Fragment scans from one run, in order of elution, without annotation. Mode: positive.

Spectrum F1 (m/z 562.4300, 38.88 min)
large [> 20 %]: m/z 544.6448 473.5125 475.4756 474.4898 543.6381
small [≤ 20 %]: m/z 504.9021 545.6243 506.6747 499.4163 518.8246 505.5741 390.3766 517.6734 530.6315 517.0621 501.6988 449.7381 502.6951 307.9629 476.5591 362.2989 501.0266 525.7092 450.5443 503.6136 478.1888 358.3566 547.2146

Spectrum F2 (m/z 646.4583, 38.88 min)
large [> 20 %]: m/z 156.1381 174.1488 174.0889
small [≤ 20 %]: m/z 184.0733 541.4567 98.0963 190.0976 461.1986 102.9617 305.1108 144.9322 103.0631 205.7844 174.9323 96.9942

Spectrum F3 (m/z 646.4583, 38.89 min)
large [> 20 %]: m/z 174.2142 628.6586 156.2046
small [≤ 20 %]: m/z 548.7839 541.7005 174.9826 629.7395 590.0563 590.7434 540.6931 586.6848 533.8824 599.9336 505.5053 534.6522 583.6592 588.8276 627.0845 559.7717 517.6542 600.7095 561.5849 610.8669 570.6766 184.2164 631.5562 601.6349 638.2850

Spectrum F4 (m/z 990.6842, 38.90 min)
large [> 20 %]: m/z 973.1744 878.9093 633.5453 634.4004 896.2106 955.0376 805.5182 812.6033 930.8519 822.8086 851.9022 792.9663 889.2668 744.5424 310.3477 870.7534 866.8757 635.4340 521.7008 873.4365 724.9901 714.5310 828.6530 876.5939 657.8615 517.4897 955.8357 707.7150

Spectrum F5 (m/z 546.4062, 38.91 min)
large [> 20 %]: m/z 473.5094 489.7018
small [≤ 20 %]: m/z 490.6686 474.5365 528.6818 529.5278 527.6227 433.7643 472.7225 476.5006 488.5867 461.8125 486.4895 499.7011 446.7772 434.6712 487.6994 417.3951 420.4660 506.8156 522.0370 349.3559 510.6828 416.3972 483.7273 390.6782

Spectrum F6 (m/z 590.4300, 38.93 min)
large [> 20 %]: m/z 118.1227 116.1069 311.2580
small [≤ 20 %]: m/z 117.1100 361.1833 417.2406 133.0857 95.0851 568.8507 443.2400 586.2048 142.0963 326.7579 249.1491 192.1892 341.1353 176.7871

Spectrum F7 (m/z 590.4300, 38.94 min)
large [> 20 %]: m/z 573.6587 572.7028 280.2765 545.6041 473.4451 475.4294 532.6315 575.7419
small [≤ 20 %]: m/z 571.8210 474.7500 530.6304 544.3719 554.8335 281.2765 534.8010 533.6556 574.8409 531.6394 555.6583 518.6632 516.6866 462.8964 478.5541 515.6777 308.3196 529.6872 477.6698 505.4339

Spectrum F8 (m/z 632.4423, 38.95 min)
large [> 20 %]: m/z 614.6000 160.1799
small [≤ 20 %]: m/z 142.1108 520.5971 545.6143 518.6545 527.5806 576.5715 587.7728 574.8108 615.7838 597.7666 572.7115 478.5017 596.8262 184.1931 559.7487 577.5728 570.8408 554.8611 623.9675 589.0363 547.5697 590.4877

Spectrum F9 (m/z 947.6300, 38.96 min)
large [> 20 %]: m/z 362.1956 361.1918 418.2581 363.1984 417.2547
small [≤ 20 %]: m/z 305.1296 419.2596 306.1334 286.9901 249.0655 474.3187 307.1363 519.9404 322.8308 857.0228 122.0018 663.7936 668.2869 685.6190 194.9043 254.2470

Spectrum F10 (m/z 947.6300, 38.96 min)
large [> 20 %]: m/z 474.5259 473.5419 475.4847 418.4493 362.3349 361.3386 417.4033
small [≤ 20 %]: m/z 419.4560 363.3216 476.1302 305.2664 306.2739 862.8698 929.8936 472.1544

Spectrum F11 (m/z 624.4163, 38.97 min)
large [> 20 %]: m/z 606.8156 607.7032 568.5415 605.7660 327.3487 314.3269 550.5560
small [≤ 20 %]: m/z 566.6948 467.5030 436.4065 325.3666 565.7709 588.6733 537.0460 579.8304 589.6172 143.1064 473.5673 573.1851 608.3727 539.5714 510.6969 512.7532 295.2123 243.1280 615.7574 590.7431 567.6363

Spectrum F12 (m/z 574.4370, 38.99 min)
large [> 20 %]: m/z 474.4936 473.4315 475.4833 556.6691
small [≤ 20 %]: m/z 517.7136 518.5753 516.4952 557.5555 555.7031 529.6181 515.5918 418.3915 419.3919 489.6884 511.6577 539.6352 499.4776 391.4580 443.4930 457.0127 513.8016 428.6714 243.2772 503.6519 538.6478 466.7451 263.0370 303.3751

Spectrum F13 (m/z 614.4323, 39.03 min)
large [> 20 %]: m/z 473.4445 142.1806
small [≤ 20 %]: m/z 596.6689 502.6632 597.6403 474.4701 595.6831 417.4042 357.2248 556.6594 558.7086 527.5736 359.1745 415.4302 570.6555 501.5397 557.5494 358.3383 515.5087

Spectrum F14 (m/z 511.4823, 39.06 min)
large [> 20 %]: m/z 494.6812 140.1098 213.2242
small [≤ 20 %]: m/z 477.6667 478.6586 493.6629 455.5188 451.6735 492.8476 453.5439 496.3247

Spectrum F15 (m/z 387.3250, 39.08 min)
large [> 20 %]: m/z 201.1472
small [≤ 20 %]: m/z 219.1461 173.0710 331.3132 203.2553 303.3649 233.2319 261.3115 287.2775 205.2613 163.1798 177.2239

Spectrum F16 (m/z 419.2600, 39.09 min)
large [> 20 %]: m/z 363.1986 362.1959 307.1358 306.1332
small [≤ 20 %]: m/z 305.1295 109.1012 149.0226 123.1170 361.1776 251.0733 250.0714 111.1165 135.1171 401.3201 137.1329 97.1016 135.0805 258.9684 163.1130 177.1292 184.8360 236.9590 310.9849

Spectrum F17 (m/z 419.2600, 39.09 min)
large [> 20 %]: m/z 363.3436 362.3666
small [≤ 20 %]: m/z 275.1998 127.1287 293.3250 167.0966 149.0481 361.3508 364.2628 251.2399

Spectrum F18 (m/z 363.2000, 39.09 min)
large [> 20 %]: m/z 306.1333 363.1988 307.1362 305.1302
small [≤ 20 %]: m/z 250.0708 249.0673 251.0728 335.2581

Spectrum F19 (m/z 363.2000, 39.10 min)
large [> 20 %]: m/z 306.3094 307.3267 305.2961
small [≤ 20 %]: m/z 250.2672 249.2462 149.1142

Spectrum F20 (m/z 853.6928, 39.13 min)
large [> 20 %]: m/z 309.3261 349.3574 381.3838 283.0188 286.9900
small [≤ 20 %]: m/z 287.9927 288.9938 362.1794 593.4398 106.9190 352.3540 361.1786 536.1614 449.0505 474.3020 599.2371 848.2125 90.9903 149.8943 262.1774 305.1177 341.8101

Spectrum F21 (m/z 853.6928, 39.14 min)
large [> 20 %]: m/z 382.1506 593.7118 548.7408 835.8650
small [≤ 20 %]: m/z 350.2274 668.7810 283.1129 794.7399 741.9154 547.7203 287.0928 768.7207 793.8588 380.0164 817.7821 821.8746 473.5740 667.8326 740.7898 779.6655 714.9248 289.2143 766.7786 795.9221 542.6371 808.7673 629.6382 611.6346

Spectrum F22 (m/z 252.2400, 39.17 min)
large [> 20 %]: m/z 180.2235 153.1956
small [≤ 20 %]: m/z 140.1668 180.8241 153.9073 166.2141 140.9911 196.0156 210.2498

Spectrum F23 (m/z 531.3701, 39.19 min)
large [> 20 %]: m/z 513.7880 473.0285 473.8463 522.7863 475.3553
small [≤ 20 %]: m/z 509.7617 500.7436 486.6726 471.5172 405.4729 255.7117 514.6742 485.7830 385.1188 409.4412 496.2885 474.6816 325.2634 334.6564 399.2345 264.0067 274.2481 275.2997 228.8506 499.6945 357.7799 183.0438 403.4427

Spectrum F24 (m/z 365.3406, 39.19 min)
large [> 20 %]: m/z 109.1011 123.1168 95.0855 137.1323 151.1480 113.0597 155.1065 97.1012 347.3302 165.1637 111.1168 179.1429 127.0753
small [≤ 20 %]: m/z 151.1116 137.0958 179.1792 123.0804 183.1378 141.0910 197.1535 169.1221 165.1273 121.1011 193.1586 193.1947 207.1740 221.1901 319.3350

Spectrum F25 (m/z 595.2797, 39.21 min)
large [> 20 %]: m/z 578.2344 239.2629 322.0961
small [≤ 20 %]: m/z 576.8660 539.4678 537.5941 579.0123 535.5587 521.3666 483.5155 532.5922 267.3349 559.5969 536.6035 531.6884 510.5286 575.5801 550.5070 538.5081 558.6199 534.5817

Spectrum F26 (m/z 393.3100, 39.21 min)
large [> 20 %]: m/z 309.2575 253.1952
small [≤ 20 %]: m/z 365.3203 393.3126 215.1793 109.1011 201.1638 123.1167 335.3302 376.2595 95.0856 337.2522 111.1169 97.1012 137.1321 351.3626 375.3688 165.1633

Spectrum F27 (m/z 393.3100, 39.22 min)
large [> 20 %]: m/z 309.3310 365.3708
small [≤ 20 %]: m/z 376.3729 309.9380 337.3477 365.9806 281.3062 215.2567 225.2701 109.1032 151.1684

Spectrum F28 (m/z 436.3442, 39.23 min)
large [> 20 %]: m/z 419.4982
small [≤ 20 %]: m/z 391.4761 154.1077 379.4454 390.7614 389.6843 149.0862 151.1810

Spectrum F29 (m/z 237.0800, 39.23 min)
large [> 20 %]: m/z 195.0359 116.9679
small [≤ 20 %]: m/z 237.0829 134.9783 152.9888

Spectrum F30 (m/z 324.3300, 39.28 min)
large [> 20 %]: m/z 279.2122 170.1875 139.1584 198.2380 180.1813
small [≤ 20 %]: m/z 267.3340 179.2032 181.1665 248.3084 288.3224 280.2776 281.2212 283.2370 293.8964 138.1255

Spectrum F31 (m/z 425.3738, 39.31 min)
large [> 20 %]: m/z 169.1605
small [≤ 20 %]: m/z 369.4057 151.1125 257.2379 365.4385 152.0394 408.4904 313.3810 362.3251 299.3064 114.1560 111.1079 154.1790 113.1256 136.1494 281.3535 97.1164

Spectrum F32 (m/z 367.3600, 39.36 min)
large [> 20 %]: m/z 311.3835 123.1231 149.1852 213.2686 309.2908 310.3853
small [≤ 20 %]: m/z 193.2062

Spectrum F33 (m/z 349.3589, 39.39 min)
large [> 20 %]: m/z 123.1312 205.2444 111.1506 247.3082 139.0638 165.1627 138.1835 149.1029 181.2293 306.8559 289.3318 303.3762 121.0328

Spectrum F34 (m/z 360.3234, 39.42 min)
large [> 20 %]: m/z 305.2371 332.6605 343.4131
small [≤ 20 %]: m/z 123.1038 344.1051 308.0782 164.1820 297.0428 120.8761 304.2999 317.6928 328.3790 129.8645 95.1077 297.7575 279.1702

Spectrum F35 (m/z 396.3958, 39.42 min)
large [> 20 %]: m/z 379.4510 340.3113 377.7033 130.1493 112.1141
small [≤ 20 %]: m/z 351.6515 111.1340 152.9940 380.3220 123.1405 335.1574

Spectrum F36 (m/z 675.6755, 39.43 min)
large [> 20 %]: m/z 184.0731 185.0764
small [≤ 20 %]: m/z 138.1275 338.3376 563.4241 139.1314 563.2957 149.8427 229.2751 507.0555 217.1213 508.5826 562.4151 109.8715 321.7784 347.3900 218.2420 559.5677 106.9121 127.8887 180.9108

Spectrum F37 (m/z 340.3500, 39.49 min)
large [> 20 %]: m/z 97.1294 164.1372 114.1436 150.1827 83.1152 112.1523 240.2887 142.1626 163.2044 179.2023

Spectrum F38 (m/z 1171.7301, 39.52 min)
large [> 20 %]: m/z 1153.8060 577.8581 1155.3179 1053.0409 1111.9697 649.8505 1069.6519 1135.7638 1109.1497 945.9069 625.3984 1061.9650 827.5430 825.3793 1097.9287 607.2097 1083.9406 791.8871 947.7765 803.8810 832.0045 904.4635 923.2177 549.7091 1028.9266 719.3628 915.8026 1141.7319

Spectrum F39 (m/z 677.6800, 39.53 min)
large [> 20 %]: m/z 659.6514 553.5527 621.5196
small [≤ 20 %]: m/z 619.6828 322.3993 323.3217 660.7090 603.5931 617.7316 658.9728 565.6213 554.5909 341.3642 545.6080 601.7198 632.6733 589.7563 184.1352 489.5786 561.7904 592.9913 255.2578 503.7415 573.9188 618.6535 502.0677 645.8143 631.7001

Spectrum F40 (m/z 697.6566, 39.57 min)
large [> 20 %]: m/z 599.7678 679.8601 637.6277 638.6727 680.8526 639.7647 384.6519
small [≤ 20 %]: m/z 323.3072 600.7341 603.6237 565.6131 641.5560 679.1619 623.7249 577.7129 621.8548 361.2765 580.8967 609.6848 652.5729 576.7843 653.7822 594.6762 442.3694 640.6107 610.4542 613.4881 665.9652

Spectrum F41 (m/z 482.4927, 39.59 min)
large [> 20 %]: m/z 465.5337 169.2127
small [≤ 20 %]: m/z 426.7170 425.6707 447.6873 454.7084 466.2606 453.6804 421.6646 448.6549 418.7378 183.2060 142.1038 462.7939 349.7146 467.6575 328.4033 283.3166

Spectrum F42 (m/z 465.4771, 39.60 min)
large [> 20 %]: m/z 409.4869 420.4793 448.5274
small [≤ 20 %]: m/z 408.8535 433.7169 138.9160 137.1399 111.1458 255.3016 401.6734 321.3770 151.1820 404.6938 183.2157 436.7501 309.3867

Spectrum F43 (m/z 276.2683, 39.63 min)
large [> 20 %]: m/z 259.3216
small [≤ 20 %]: m/z 199.0002 124.0149 231.1660 202.2028 167.0253 220.2780 230.0776 203.1960 108.1441 168.8383 177.1449 193.0583 164.2094 179.2093 145.1891 161.1105 171.0222 128.0303 127.1330 139.1849 150.1156 151.9719

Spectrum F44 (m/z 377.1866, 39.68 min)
large [> 20 %]: m/z 321.2747
small [≤ 20 %]: m/z 322.2608 265.2861 358.7160 137.1101

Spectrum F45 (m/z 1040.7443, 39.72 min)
large [> 20 %]: m/z 255.2869 227.2714
small [≤ 20 %]: m/z 1023.9014 256.1785 387.3826 515.6076 359.4255 299.3181 487.4373 531.5391 559.5625 797.7765 331.3695 955.8320 603.6700 769.8042 271.3249 1022.7101 575.5767

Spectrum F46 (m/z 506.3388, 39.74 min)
large [> 20 %]: m/z 489.5079 373.3297 487.7765 450.5041 470.7566 449.7534 448.5512 394.4796
small [≤ 20 %]: m/z 460.6728 252.2271 478.6695 470.0732 279.3154 471.7591 235.2326 412.8553 421.3126 265.2722 430.5057 380.4523 277.2903 452.7126 283.3067 432.6552 418.6971 153.1422 445.9387 169.1412

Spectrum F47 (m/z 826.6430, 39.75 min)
large [> 20 %]: m/z 284.3309 184.0732 641.5131
small [≤ 20 %]: m/z 286.9903 207.9989 172.0418 637.8098 447.4762 405.9002 146.1854 134.9562 106.9194 339.1127 643.9869

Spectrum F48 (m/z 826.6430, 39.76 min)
large [> 20 %]: m/z 641.7989 489.3816 284.3392 808.8346 767.7076 714.8350
small [≤ 20 %]: m/z 739.7081 792.4539 766.7692 809.8207 685.7253 741.6989 696.6268 433.3975 643.6034 543.5734 728.9597 790.8130 521.5405 768.6382 529.6425 794.8865 602.0182 749.7336 627.4754 713.8367 632.1520 770.8538

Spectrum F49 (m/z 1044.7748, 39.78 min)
large [> 20 %]: m/z 255.2604 227.2336
small [≤ 20 %]: m/z 1027.9535 299.3035 387.4467 256.0989 271.2786 359.3248 1026.4935 431.4909 403.4782

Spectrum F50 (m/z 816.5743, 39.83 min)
large [> 20 %]: m/z 798.8226 782.7816
small [≤ 20 %]: m/z 631.8365 780.7891 184.1500 662.6311 702.6753 799.8838 675.8323 783.6959 764.8129 533.6149 657.8401 704.7227 781.7728 641.7791 696.7706 632.6514 773.8260 758.8048

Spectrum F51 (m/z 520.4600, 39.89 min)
large [> 20 %]: m/z 408.4803
small [≤ 20 %]: m/z 409.2100 502.6688 277.3447

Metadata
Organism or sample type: Homo sapiens
Acquired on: LTQ Orbitrap Velos
Preparation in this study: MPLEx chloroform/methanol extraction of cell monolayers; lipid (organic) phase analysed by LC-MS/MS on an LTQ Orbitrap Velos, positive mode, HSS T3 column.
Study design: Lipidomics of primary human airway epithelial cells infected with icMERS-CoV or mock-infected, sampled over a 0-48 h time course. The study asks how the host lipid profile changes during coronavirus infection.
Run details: time: 24 h; method: lipidomics LC-MS/MS positive mode, HSS T3 column, LTQ Orbitrap Velos; material: primary human airway epithelial cells; treatment: mock infection
Dataset: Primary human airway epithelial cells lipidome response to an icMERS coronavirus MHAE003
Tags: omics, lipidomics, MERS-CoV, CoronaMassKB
